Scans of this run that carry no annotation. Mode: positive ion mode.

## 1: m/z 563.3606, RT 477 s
mz,intensity
105.0659,585
149.0951,785
151.0764,927
152.0797,656
172.1170,728
180.0744,571
181.1765,685
197.0834,984
236.1331,642
295.1152,614
331.2021,628
336.1435,557
348.1628,656
391.2257,756
415.2899,713
448.2369,770
461.3094,571
503.3324,899
532.2741,585
560.3801,999
560.4427,628
561.3879,970

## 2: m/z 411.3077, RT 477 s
mz,intensity
145.9765,394
172.1066,312
172.9850,477
182.9436,284
204.0833,229
209.0233,202
242.2494,321
251.2785,46
301.1705,412
328.0944,348
340.2130,348
368.2004,431
371.1614,376
408.2825,321
411.3059,999

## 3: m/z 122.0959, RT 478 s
mz,intensity
106.0658,999
107.0725,842
120.0805,253
122.0940,864

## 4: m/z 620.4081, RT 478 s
mz,intensity
156.9683,83
165.9327,77
168.9372,162
222.9473,83
240.9577,642
241.9598,121
242.9531,568
292.2293,75
385.2545,77
409.1480,152
411.1516,92
443.1186,73
537.2627,77
537.3869,291
538.3914,86
577.3375,448
578.3146,121
578.3475,137
579.3303,242
580.3301,88
617.4612,117
620.4091,999

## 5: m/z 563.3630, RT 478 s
mz,intensity
151.0700,398
163.0685,405
179.0714,278
181.1254,458
209.1324,308
239.0944,285
251.1236,293
263.1325,323
281.2995,270
325.8806,405
331.2343,300
350.0218,315
383.2842,285
388.2410,361
398.8262,353
416.2634,338
448.2953,443
504.3142,308
537.6918,436
560.4099,338
561.3295,488
561.4080,999

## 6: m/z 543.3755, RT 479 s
mz,intensity
98.0092,593
142.9383,643
146.9398,711
221.9957,626
238.9734,626
248.0798,728
252.9816,779
313.0707,694
329.1166,863
337.1797,677
359.2683,660
371.2003,880
403.1385,626
421.1465,610
457.3716,813
477.3178,779
478.3098,711
493.2904,965
539.3958,626
540.4097,863
541.3849,965
543.3804,999

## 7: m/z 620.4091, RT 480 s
mz,intensity
166.0893,125
170.9408,142
194.7748,103
196.9447,107
203.1291,109
224.9485,170
234.8320,123
240.9565,720
242.9563,421
329.1082,127
409.1489,377
410.1440,119
411.1471,240
412.1556,308
436.4326,117
537.3904,166
577.3329,537
578.3442,343
579.3379,437
580.3281,187
618.4405,113
620.4098,999

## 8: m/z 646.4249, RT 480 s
mz,intensity
130.1604,871
154.0843,486
177.0981,422
188.1419,495
216.1415,486
219.8973,541
231.1620,449
235.1357,412
240.1258,412
241.1076,449
262.1505,477
348.6978,422
501.4226,412
533.2894,412
534.2903,605
537.3962,651
537.4077,788
550.3844,422
642.9305,715
643.4367,999
644.4103,990
646.4315,907

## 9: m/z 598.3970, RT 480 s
mz,intensity
134.0944,46
144.0806,51
166.0919,70
177.1114,52
225.1040,45
301.3087,46
354.2688,51
365.2301,88
375.2226,54
412.2241,54
412.2939,52
427.3083,67
506.3738,50
513.3658,43
517.3646,56
538.3939,72
543.3702,43
553.3534,52
576.8862,46
594.6075,45
596.3798,46
598.3967,999

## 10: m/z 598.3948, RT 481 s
mz,intensity
127.0089,51
166.9910,52
227.0530,62
335.0420,57
337.1986,55
428.1936,51
432.2724,55
505.3430,56
527.4227,57
537.3947,69
537.8543,57
538.4037,51
538.4361,56
547.8801,52
551.2956,57
552.3681,55
595.2584,53
595.3865,69
595.4818,53
595.5740,64
595.8655,61
598.3989,999

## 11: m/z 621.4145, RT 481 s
mz,intensity
136.0305,151
168.9413,151
186.9506,204
222.9587,335
240.9577,894
241.9624,198
242.9587,420
243.9594,274
328.7474,146
341.3633,154
409.1494,609
410.1501,233
411.1462,463
537.3936,280
538.3970,384
577.3331,434
578.3425,457
579.3347,425
618.3991,160
619.3909,160
619.4389,265
621.4172,999

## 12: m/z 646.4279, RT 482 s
mz,intensity
116.0518,383
129.9922,391
130.1558,433
132.0968,416
137.0072,333
148.0787,375
155.0618,383
189.1413,450
193.0510,416
218.1537,441
262.1452,350
281.1664,350
298.1628,400
458.4500,366
472.2576,350
475.2988,425
510.6999,341
535.3238,666
537.3990,999
642.9850,358
643.4494,366
646.4279,741

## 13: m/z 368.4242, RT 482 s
mz,intensity
137.1028,140
181.0829,126
192.9431,119
198.1393,122
234.1159,101
247.1750,90
249.9741,111
319.3427,137
322.1873,151
324.3308,101
335.1586,111
342.9058,155
353.1274,129
362.8997,43
365.1592,126
366.1793,57
368.4270,999

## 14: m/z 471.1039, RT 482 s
mz,intensity
100.0912,227
107.0507,187
116.0529,135
125.0582,267
128.1415,150
142.0618,165
153.0539,121
171.0690,183
172.1168,999
173.0636,135
173.1154,274
180.9971,113
184.8898,124
185.1145,154
284.8058,146
301.9655,128
312.3004,143
332.1048,135
362.1304,183
383.2848,150
400.1436,146
431.2839,117

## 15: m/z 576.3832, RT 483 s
mz,intensity
133.0868,59
134.0783,45
142.0879,45
170.9345,54
178.2151,41
182.9383,41
240.9597,180
241.0057,54
242.9601,96
252.1754,44
300.8667,48
371.0973,46
391.2002,42
446.4059,48
536.2905,49
553.2365,50
558.2993,49
573.4023,75
573.4316,112
574.3782,90
574.8681,47
576.3845,999

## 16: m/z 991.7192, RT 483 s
mz,intensity
116.0518,130
135.0434,74
144.9851,94
153.0542,122
171.0612,89
173.1160,64
174.1152,67
184.8925,74
226.9671,79
343.8831,68
359.8727,68
417.2978,67
447.1295,71
473.0959,92
473.1256,113
474.1062,83
474.3626,65
477.3180,999
478.3209,295
537.3914,195
538.4000,64
627.9533,98

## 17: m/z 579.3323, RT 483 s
mz,intensity
121.0863,96
128.8819,105
129.9915,103
148.1804,109
170.9337,145
188.9517,136
225.9506,105
240.9596,423
241.9633,115
242.9580,310
270.2510,111
409.1454,253
411.1530,189
482.2798,105
519.2361,121
576.2842,109
576.3863,999
576.8880,398
576.9443,105
577.3316,287
577.3923,457
579.3354,153

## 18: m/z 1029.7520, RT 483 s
mz,intensity
116.0496,356
200.9451,214
221.9149,197
226.9434,283
242.7578,201
243.9500,210
244.0993,244
259.0966,219
271.0795,223
306.8828,214
400.8924,232
519.2769,244
677.4091,197
745.4846,257
857.5986,313
858.6055,313
935.5815,214
969.7138,283
970.7178,201
1026.7690,219
1027.7946,261
1029.7640,999

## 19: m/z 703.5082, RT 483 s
mz,intensity
186.1477,440
221.1861,488
224.1293,428
333.1211,559
344.1378,535
399.3199,559
436.2457,476
452.3041,559
462.4345,440
471.3366,488
480.2713,464
533.3677,464
535.3184,642
537.3917,999
538.4221,428
579.9931,416
591.3994,595
592.3986,547
592.5274,428
593.4047,416
681.5336,428
701.5712,535

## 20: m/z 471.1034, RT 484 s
mz,intensity
116.0509,481
118.0220,139
128.1431,156
129.9870,156
172.1153,999
173.1229,183
186.9714,166
188.0453,139
204.1801,132
205.9843,186
230.9987,156
241.9808,163
243.9747,220
269.0320,132
286.0318,203
287.8606,146
318.8805,122
362.2344,135
376.4189,119
395.1627,142
405.1759,183
427.2880,142

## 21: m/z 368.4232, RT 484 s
mz,intensity
106.9348,134
117.9550,94
128.9565,20
186.0500,122
321.2163,110
323.1526,161
324.3523,145
330.9198,47
341.2125,118
366.3278,98
368.4261,999

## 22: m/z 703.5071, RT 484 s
mz,intensity
155.9652,256
162.1449,273
162.8630,244
226.9672,232
230.1223,244
246.1841,221
265.9591,267
304.9648,267
308.0765,273
517.3151,290
537.3897,221
539.3786,261
547.8428,302
554.8857,273
597.2217,296
603.4052,232
620.4399,267
670.8619,221
694.7220,250
699.9620,232
701.4222,221
703.5135,999

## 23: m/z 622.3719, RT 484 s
mz,intensity
152.9362,178
168.9361,188
170.9368,208
186.9429,191
222.9531,165
229.0969,162
240.9608,460
241.9634,237
242.9575,999
243.9644,224
244.9615,224
341.3581,185
391.3184,169
410.1483,263
411.1483,610
412.1546,227
537.3970,396
578.3462,409
579.3322,425
580.3420,474
582.8392,175
620.4036,392

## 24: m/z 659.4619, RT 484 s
mz,intensity
123.1204,603
130.1550,479
158.9648,437
224.1378,489
226.9510,541
269.1526,666
291.1217,500
299.1328,437
306.1999,500
334.1268,656
353.2049,531
360.7153,468
381.2635,500
403.1353,448
418.2848,479
466.3549,437
487.2888,520
494.4501,500
549.3486,489
596.4681,437
657.4967,510
659.4631,999

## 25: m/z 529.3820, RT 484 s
mz,intensity
115.0164,168
119.0187,237
123.1116,205
133.0372,300
133.0777,174
135.9609,300
143.0161,999
144.0783,242
187.0939,174
226.9600,174
231.1440,174
287.1451,216
301.2225,168
342.2611,268
462.9784,195
481.2751,168
482.3908,252
487.3635,242
510.3806,195
527.3584,210
527.4547,294
527.4867,174

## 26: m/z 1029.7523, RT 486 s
mz,intensity
107.9705,195
152.0601,270
158.9638,199
169.0496,190
235.0974,190
241.0921,261
261.1292,230
315.8699,199
345.0317,279
345.2277,190
351.0990,486
361.2368,195
416.2841,186
519.4807,248
609.7969,199
705.4432,203
791.1534,203
917.6211,199
969.7493,181
969.7972,181
1026.7769,296
1029.7437,999

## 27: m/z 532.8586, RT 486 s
mz,intensity
105.0006,367
115.0200,666
143.0152,945
144.0208,347
175.0144,279
192.0814,306
199.8349,285
230.8806,360
244.7962,292
278.8681,279
298.3551,292
301.1601,265
343.2649,265
361.2331,299
369.2180,489
374.1784,360
397.7978,306
460.6726,380
473.3132,285
495.2990,999
529.4125,279
532.8664,489

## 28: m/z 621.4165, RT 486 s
mz,intensity
163.9416,127
166.2124,127
166.9239,150
168.9353,180
185.9548,129
187.9496,129
222.9487,200
240.9586,672
241.9593,198
242.9559,999
315.0003,142
409.1450,464
411.1404,403
537.3964,358
538.4083,231
577.3375,631
578.3370,342
579.3305,454
580.3229,335
618.4465,129
619.4504,172
621.4156,667

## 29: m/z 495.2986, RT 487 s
mz,intensity
108.0801,70
122.0911,65
135.0895,101
189.1247,121
196.0155,65
204.1059,66
207.8881,88
226.9537,71
260.2382,78
296.8065,68
301.1496,58
302.8236,63
304.0891,73
307.6641,65
316.1776,60
413.2717,66
433.4479,78
449.5439,68
466.5263,65
493.3067,81
493.3186,61
495.2984,999

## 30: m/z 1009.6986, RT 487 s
mz,intensity
107.9642,36
226.9596,46
243.9436,37
259.0868,44
333.1027,37
351.2481,42
353.9128,50
356.9108,39
362.2020,45
389.8193,40
389.9254,37
394.8932,37
430.9239,46
443.2530,36
495.2985,344
496.2982,81
497.2975,38
535.9444,35
537.3956,999
538.4000,161
539.3961,35
737.5011,38

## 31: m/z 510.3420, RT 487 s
mz,intensity
122.0965,999
123.0894,282
134.0943,261
138.8795,157
147.0027,244
171.0064,239
172.1129,288
184.8932,163
208.9628,185
283.2759,239
286.0026,201
303.8011,168
332.8012,179
355.7987,179
413.2600,255
421.2162,152
429.2770,217
437.2311,201
507.3343,337
507.4391,201
508.3093,201
508.3496,152

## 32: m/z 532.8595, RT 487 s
mz,intensity
97.1011,233
105.0033,326
115.0172,248
123.1203,248
134.9970,223
142.1234,310
143.0152,626
158.9546,264
239.9900,321
254.9610,223
305.1173,217
369.2143,336
408.7730,212
417.2672,254
424.0312,248
489.1485,223
495.3033,999
509.7058,223
527.6324,228
530.3731,393
531.2640,212
532.8528,761

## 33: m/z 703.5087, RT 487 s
mz,intensity
107.9642,188
135.0409,199
190.0482,146
226.9494,364
237.2383,169
299.0567,188
362.9372,165
367.1402,143
389.9254,184
453.3625,165
479.2464,169
482.3187,161
505.2849,165
534.3927,192
537.3937,218
618.9033,192
661.4553,154
694.9625,158
700.6617,143
700.9469,146
701.8008,161
703.5087,999

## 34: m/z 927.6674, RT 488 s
mz,intensity
413.2679,80
537.3948,999
538.3976,325
539.3936,120

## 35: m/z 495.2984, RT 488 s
mz,intensity
108.0832,153
116.0754,109
172.1197,160
185.1578,135
185.8898,128
187.1157,153
215.7848,128
226.9592,164
236.8770,106
259.1095,168
261.1286,146
266.8004,186
271.8009,182
299.2842,175
304.7910,160
357.1481,120
420.2327,139
437.2607,146
444.8262,84
459.4647,128
493.3156,241
495.2981,999

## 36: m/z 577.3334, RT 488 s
mz,intensity
119.9455,171
168.9368,215
170.9375,274
180.9382,178
186.9427,287
193.8344,188
222.9471,198
224.9499,168
240.9596,999
241.9581,339
242.9598,599
409.1497,630
410.1469,243
411.1501,181
412.1575,243
433.9043,188
499.3170,168
510.3356,168
574.4075,202
575.3956,246
575.4915,215
577.3358,192

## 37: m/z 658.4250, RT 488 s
mz,intensity
108.0822,358
122.0736,336
122.1000,336
160.0683,350
174.9040,373
200.1390,365
219.1341,529
220.1454,343
228.1337,336
246.1497,559
256.1325,418
277.1924,373
288.2929,336
288.9286,343
292.1561,999
310.1527,515
375.1688,425
486.2814,418
546.3211,373
598.4098,775
600.5045,492
658.4274,858

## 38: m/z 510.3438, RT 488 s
mz,intensity
122.0940,217
128.9495,208
172.1145,164
175.8714,130
184.8925,208
221.0470,154
252.0964,154
262.1298,121
287.8031,135
289.7987,154
311.2953,169
344.0603,121
371.1608,222
373.1668,188
384.3376,174
413.2645,154
444.1254,183
507.3318,164
507.4037,265
508.3098,164
508.3457,193
510.3419,999

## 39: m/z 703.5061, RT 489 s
mz,intensity
158.9610,146
160.9686,129
194.9583,156
226.9503,202
259.1159,183
267.1549,146
310.2812,139
428.2759,133
429.9375,129
447.3400,169
504.8291,143
520.4296,163
532.3616,169
537.3733,229
537.4343,136
559.4662,159
591.3787,295
694.2341,173
699.6198,169
701.0998,226
701.5474,199
703.5108,999

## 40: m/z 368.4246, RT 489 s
mz,intensity
99.0414,203
127.0436,165
128.0405,170
129.1442,226
142.1615,184
163.1094,146
173.1029,146
220.9893,24
282.2922,245
282.9614,122
285.8514,24
294.3533,170
324.3311,415
324.3594,75
325.1808,165
356.1408,198
366.3658,179
368.4239,999

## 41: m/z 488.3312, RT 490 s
mz,intensity
111.0804,513
115.0740,553
129.9893,688
158.9623,634
167.0656,419
185.0766,513
211.2277,419
220.1307,459
326.0500,702
361.1767,446
394.4469,567
408.7915,500
419.2542,405
429.2817,432
429.4714,594
433.2413,486
450.0763,513
485.3746,594
486.2350,405
486.2808,432
486.3610,607
488.3342,999

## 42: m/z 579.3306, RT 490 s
mz,intensity
170.9366,397
186.9425,325
188.9466,283
196.9486,325
211.1496,361
240.9596,999
241.9652,536
242.9599,680
269.8619,283
296.3065,313
306.2069,337
329.2384,289
393.1869,295
409.1500,523
410.1711,277
411.1259,277
411.1515,716
488.3131,337
576.3903,361
576.8776,373
577.3434,548
577.3925,391

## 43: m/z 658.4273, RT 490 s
mz,intensity
184.8913,999
215.0750,522
220.1454,666
246.1615,688
247.1471,777
252.9948,477
275.1470,511
292.1509,810
319.2787,533
371.1549,522
374.1641,488
391.2827,977
426.2552,477
486.2868,921
487.2845,500
576.8867,533
598.4271,522
599.4124,799
655.4435,488
656.2962,621
656.4237,488
658.4301,843

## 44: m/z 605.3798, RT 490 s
mz,intensity
139.0791,138
147.0970,162
184.1031,138
184.8884,240
197.9754,124
260.1262,138
263.0652,148
282.2830,124
283.2629,166
289.1216,198
308.2967,173
329.2325,187
336.0775,138
350.3241,198
403.1193,162
427.1030,145
482.2625,141
537.3915,999
538.4003,681
539.3788,127
540.4007,138
603.4039,378

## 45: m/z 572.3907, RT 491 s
mz,intensity
161.1276,109
174.1271,154
175.1103,124
177.1113,115
185.0900,101
202.1232,319
203.1203,105
215.1234,98
220.1414,269
248.1276,378
249.1353,227
266.1428,229
317.1683,103
389.2145,113
400.2439,152
401.2518,100
460.2697,440
461.2769,231
512.3750,291
513.3698,126
514.3808,120
572.3954,999

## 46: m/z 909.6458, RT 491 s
mz,intensity
208.1810,106
226.9499,101
259.1349,119
267.0929,140
281.9443,101
320.8558,125
333.1935,114
351.1140,138
372.1675,117
398.2226,135
399.2192,125
415.7644,114
491.0918,117
501.7835,106
537.3911,156
538.3980,260
683.5975,106
760.5914,122
771.7418,111
863.7311,122
907.6307,138
909.6498,999

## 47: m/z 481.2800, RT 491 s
mz,intensity
123.1137,208
148.1173,232
187.2081,163
228.1517,208
231.0171,198
249.1187,311
342.7912,143
364.3112,178
384.3022,134
390.2793,143
399.3554,79
432.9799,213
440.2036,203
441.2816,143
479.2334,178
479.3293,163
481.2860,999

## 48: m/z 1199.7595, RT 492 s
mz,intensity
197.9862,174
203.8104,185
219.1659,174
226.9468,153
242.9406,145
315.9583,189
356.1405,174
414.2480,145
420.8854,142
439.2144,174
519.0498,153
537.3958,247
537.9092,193
538.3948,160
620.2956,142
675.3382,142
676.3420,174
682.4116,156
788.4741,138
851.6479,134
865.7621,138
1199.7574,999

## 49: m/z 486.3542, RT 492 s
mz,intensity
148.1076,231
171.0897,189
185.9955,262
219.1099,177
243.1268,207
244.0680,201
244.0960,238
262.1074,225
311.3091,244
356.9109,347
366.4037,165
366.8343,177
374.2320,999
375.2292,238
376.2487,213
378.2821,195
440.3414,177
443.2489,280
445.2709,177
451.0475,183
483.3466,244
486.3568,585

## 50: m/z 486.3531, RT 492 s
mz,intensity
142.9361,91
164.0079,117
172.1092,125
202.0837,130
217.1053,112
244.0930,159
262.1048,193
263.1135,101
267.9296,99
345.3387,117
351.1328,117
357.3587,109
374.2279,999
375.2366,109
376.2322,99
377.2069,112
442.2481,112
458.7225,88
480.7380,88
483.2943,101
484.3706,107
486.3552,544

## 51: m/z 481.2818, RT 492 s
mz,intensity
107.9622,346
150.0957,188
158.9597,297
177.0770,376
185.9956,356
205.1025,277
224.1173,415
236.0628,376
251.0861,277
277.1492,326
327.2369,366
398.1791,307
400.1793,514
401.2750,277
409.8645,247
413.2684,455
414.1064,277
442.1770,307
465.4095,228
471.8379,514
478.4671,198
481.2835,999

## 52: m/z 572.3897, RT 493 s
mz,intensity
104.0098,546
123.1182,518
177.0902,416
202.1205,444
231.1287,462
247.0996,740
248.1314,879
288.1374,657
301.1912,426
307.1815,435
359.2394,999
360.2088,462
372.1782,462
416.1827,407
438.9810,426
459.5371,407
497.2419,426
551.7113,611
558.6754,407
569.3817,518
570.8596,398
572.3914,574

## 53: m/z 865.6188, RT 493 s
mz,intensity
155.0716,58
156.9859,62
158.9594,59
209.0722,56
218.9185,65
235.1069,82
252.2354,64
253.2036,71
320.8523,59
330.8436,74
340.2460,64
345.1723,58
383.3197,64
456.8302,70
508.1436,62
538.3157,70
777.5031,59
796.5676,67
830.5053,70
861.6017,59
862.3808,62
865.6176,999

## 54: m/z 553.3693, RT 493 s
mz,intensity
123.1160,258
158.9747,214
174.1362,224
197.0760,185
197.9767,171
234.7344,224
246.2214,210
262.1136,219
283.2601,214
296.2138,175
298.3526,521
313.1858,229
360.1748,219
441.2943,171
486.3548,185
509.2119,180
510.3174,229
535.2492,190
550.3190,229
550.6274,999
551.3560,166
551.6327,448

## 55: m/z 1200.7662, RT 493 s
mz,intensity
129.9892,93
158.9650,133
226.9629,98
231.1075,140
286.9898,113
327.9069,100
385.1417,103
406.1378,115
437.1856,98
459.8870,113
537.3950,115
570.3461,93
583.0978,110
617.3994,93
620.3008,100
704.8310,108
876.3770,103
908.6267,130
1190.5181,100
1198.8558,108
1199.2141,123
1200.7631,999

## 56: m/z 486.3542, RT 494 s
mz,intensity
129.9870,201
146.9835,201
158.9613,261
161.0747,226
169.1688,211
178.0876,201
204.1204,231
239.1093,201
248.7861,221
262.1087,492
288.1578,261
313.1311,201
351.1479,196
374.2259,527
375.2289,477
401.2035,211
427.2675,236
443.1949,206
454.1602,196
484.3672,221
484.4898,236
486.3564,999

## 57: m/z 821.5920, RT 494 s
mz,intensity
133.0846,61
158.9673,57
172.1067,80
216.9299,61
226.9420,84
226.9690,65
242.8509,56
262.8942,54
270.9747,53
271.3156,57
284.7958,68
396.9134,69
416.3251,54
477.1100,57
537.3920,56
607.5485,69
634.2786,57
678.4302,62
689.9669,54
711.9186,58
777.5590,60
821.5931,999

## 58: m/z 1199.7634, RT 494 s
mz,intensity
147.9988,136
179.1090,112
219.1720,160
261.1769,123
282.9548,130
316.7587,117
362.9377,234
451.7838,107
471.2331,123
503.9487,163
514.5032,123
559.1416,109
565.2340,109
692.0178,117
705.5919,115
732.3169,136
734.7372,120
899.6292,125
948.4344,130
952.2139,117
965.5323,120
1199.7648,999

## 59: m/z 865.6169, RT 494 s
mz,intensity
110.9147,137
158.9634,121
175.0304,108
203.1519,137
216.9149,124
221.0826,121
231.0623,137
248.1304,105
274.0962,105
388.8498,124
425.1801,108
439.1690,100
444.1856,105
457.1810,140
471.1078,111
474.1150,119
494.0563,119
634.3738,134
680.4484,134
860.2377,103
864.1006,113
865.6222,999

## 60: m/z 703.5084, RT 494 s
mz,intensity
117.0941,164
158.9671,142
226.9498,332
255.2284,164
265.9689,153
321.2270,160
339.2777,142
478.2981,153
505.2139,153
535.3250,175
579.3895,175
580.8852,197
588.3588,164
591.0509,160
591.3849,430
592.3832,157
599.8805,150
620.3954,153
623.6219,160
647.8138,219
699.5620,171
703.5057,999

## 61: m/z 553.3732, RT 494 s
mz,intensity
124.1628,274
129.9961,202
171.1914,186
184.8844,181
224.9406,202
226.9540,181
284.8160,212
298.3487,264
299.3477,424
313.1844,207
331.1230,254
339.1384,197
342.2574,280
374.2288,295
502.1229,207
502.9081,197
519.8397,202
530.4805,254
550.6242,999
551.3543,254
551.4125,181
551.6327,942

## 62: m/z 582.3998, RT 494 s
mz,intensity
97.8637,55
101.0134,58
170.9363,60
189.0154,60
189.9168,54
200.8577,63
221.1418,64
226.9576,60
240.8575,92
282.2722,61
283.2626,72
284.2889,58
296.3339,69
321.2087,64
326.1039,87
358.8504,72
412.1395,64
443.3667,60
562.3744,78
579.3368,64
579.3836,72
582.4006,999

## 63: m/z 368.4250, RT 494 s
mz,intensity
175.0330,200
184.0033,258
184.7789,258
199.9702,205
230.0861,195
259.1352,147
268.2654,210
269.2704,174
284.2889,158
285.3100,210
296.2962,158
303.2294,189
314.2415,189
319.6700,310
319.7910,79
324.3308,179
348.1587,152
351.2672,126
353.9395,68
355.1575,200
368.4219,999

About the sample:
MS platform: maXis
Preparation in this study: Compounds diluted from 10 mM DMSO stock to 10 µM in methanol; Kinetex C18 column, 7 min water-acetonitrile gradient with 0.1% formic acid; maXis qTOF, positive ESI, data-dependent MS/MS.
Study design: Spectral library of NIH Natural Product Library compounds, each acquired as a single pure compound at 10 µM in methanol by LC-MS/MS. There is no biological comparison; the runs serve as reference spectra.
Material: natural product library compound MLS001142920
Run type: standard
Method: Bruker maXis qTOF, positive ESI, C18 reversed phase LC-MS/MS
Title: NIH Natural Products Library
